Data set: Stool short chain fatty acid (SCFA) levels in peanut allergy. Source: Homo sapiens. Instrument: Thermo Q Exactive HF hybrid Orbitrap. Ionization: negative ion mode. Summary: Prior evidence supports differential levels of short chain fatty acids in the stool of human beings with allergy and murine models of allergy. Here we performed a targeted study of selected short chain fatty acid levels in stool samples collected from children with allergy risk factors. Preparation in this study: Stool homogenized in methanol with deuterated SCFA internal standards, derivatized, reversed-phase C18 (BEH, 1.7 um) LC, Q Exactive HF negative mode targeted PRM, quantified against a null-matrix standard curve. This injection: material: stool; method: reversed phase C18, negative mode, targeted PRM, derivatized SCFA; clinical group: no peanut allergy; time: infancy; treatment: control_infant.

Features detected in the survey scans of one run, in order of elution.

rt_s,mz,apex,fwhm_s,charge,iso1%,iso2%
405,310.0688,5.9e3,4,-,-,-
405,332.0209,5.6e3,2,-,-,-
405,208.0727,5.1e3,2,-,-,-
406,319.1054,1.1e4,3,-,-,-
406,195.9068,5.5e3,5,-,-,-
406,282.1293,9.3e3,5,-,-,-
407,194.8555,5.3e3,5,-,-,-
407,359.8720,5.4e3,5,-,-,-
407,235.9903,1.9e4,7,-,-,-
407,193.0504,7.5e3,27,-,-,-
407,333.0188,5.0e3,5,-,-,-
407,211.9925,6.2e3,11,-,-,-
408,235.8637,1.4e4,3,-,-,-
408,327.8599,5.9e3,29,-,-,-
408,214.0486,5.4e3,8,-,-,-
408,195.9244,5.1e3,13,-,-,-
408,179.0346,5.1e3,7,-,-,-
408,345.8650,5.4e3,2,-,-,-
409,208.9608,5.1e3,12,-,-,-
409,259.9099,5.1e3,6,-,-,-
409,305.0236,5.1e3,5,-,-,-
409,240.9032,5.5e3,4,-,-,-
409,156.9247,5.1e3,5,-,-,-
409,184.8969,5.0e3,5,-,-,-
410,165.0300,1.4e4,4,-,-,-
410,193.9319,1.1e4,65,-,-,-
410,233.0681,9.1e3,3,-,-,-
410,279.0740,8.2e3,3,-,-,-
410,248.9995,5.9e3,9,-,-,-
410,248.9002,5.9e3,4,-,-,-
410,263.8899,5.2e3,9,-,-,-
410,278.1151,1.8e4,3,-,-,-
410,303.0280,6.7e3,9,-,-,-
411,221.0243,7.0e3,38,-,-,-
411,235.0202,6.7e3,15,-,-,-
411,177.8443,6.1e3,21,-,-,-
411,281.0060,5.6e3,22,-,-,-
411,235.8615,2.1e4,21,-,-,-
411,166.9263,9.5e3,8,-,-,-
411,226.8978,6.8e3,62,-,-,-
411,278.0787,1.4e4,3,-,-,-
411,185.0064,5.6e3,9,-,-,-
411,174.9982,9.1e3,2,-,-,-
411,381.0200,9.0e3,16,-,-,-
411,203.0136,7.5e3,32,-,-,-
411,284.9251,6.3e3,2,-,-,-
411,224.8036,5.9e3,3,-,-,-
412,424.8192,1.1e4,6,-,-,-
412,174.9142,9.6e3,21,-,-,-
412,370.8872,6.6e3,52,-,-,-
412,218.9886,1.5e4,37,-,-,-
412,281.0259,1.1e4,5,-,-,-
413,159.9812,1.6e4,3,-,-,-
413,224.9215,1.5e4,66,-,-,-
413,367.0042,1.0e4,6,-,-,-
413,235.9905,2.1e4,6,-,-,-
413,317.0071,1.5e4,97,-,-,-
413,363.0294,8.9e3,4,-,-,-
413,154.8978,8.7e3,35,-,-,-
413,317.0253,2.4e4,4,-,-,-
413,277.0972,1.8e4,5,-,-,-
413,314.9987,1.4e4,2,-,-,-
413,184.9180,1.2e4,6,-,-,-
413,295.0287,1.1e4,2,-,-,-
413,251.1490,1.1e4,3,-,-,-
413,181.0089,1.1e4,66,-,-,-
413,308.9167,1.1e4,4,-,-,-
413,207.9845,9.7e3,2,-,-,-
414,301.1207,2.1e4,3,-,-,-
414,305.0012,2.0e4,4,-,-,-
414,250.9952,1.5e4,60,-,-,-
414,349.9954,1.4e4,5,-,-,-
414,196.8851,1.3e4,40,-,-,-
414,461.1777,1.1e4,3,-,-,-
414,321.0320,2.1e4,3,-,-,-
414,153.0521,2.1e4,4,-,-,-
414,359.1040,1.5e4,1,-,-,-
414,251.0074,1.2e4,3,-,-,-
414,391.1102,1.0e4,3,-,-,-
414,383.0172,9.7e3,3,-,-,-
414,321.0182,9.4e3,4,-,-,-
414,334.9980,7.9e3,18,-,-,-
414,374.9072,1.9e4,3,-,-,-
414,283.0215,1.7e4,7,-,-,-
414,258.1037,1.6e4,5,-,-,-
414,415.9863,1.5e4,4,-,-,-
414,207.0087,1.4e4,5,-,-,-
414,289.1207,1.4e4,4,-,-,-
414,272.8993,1.1e4,7,-,-,-
414,174.9967,9.9e3,10,-,-,-
414,308.9984,9.0e3,4,-,-,-
415,252.0753,1.7e4,3,-,-,-
415,169.0915,1.3e4,5,-,-,-
415,162.9982,9.5e3,6,-,-,-
415,153.6993,9.4e3,2,-,-,-
415,224.9214,1.9e4,14,-,-,-
415,219.0086,1.7e4,5,-,-,-
415,322.0224,1.6e4,6,-,-,-
415,155.8735,1.3e4,14,-,-,-
415,260.0048,1.2e4,4,-,-,-
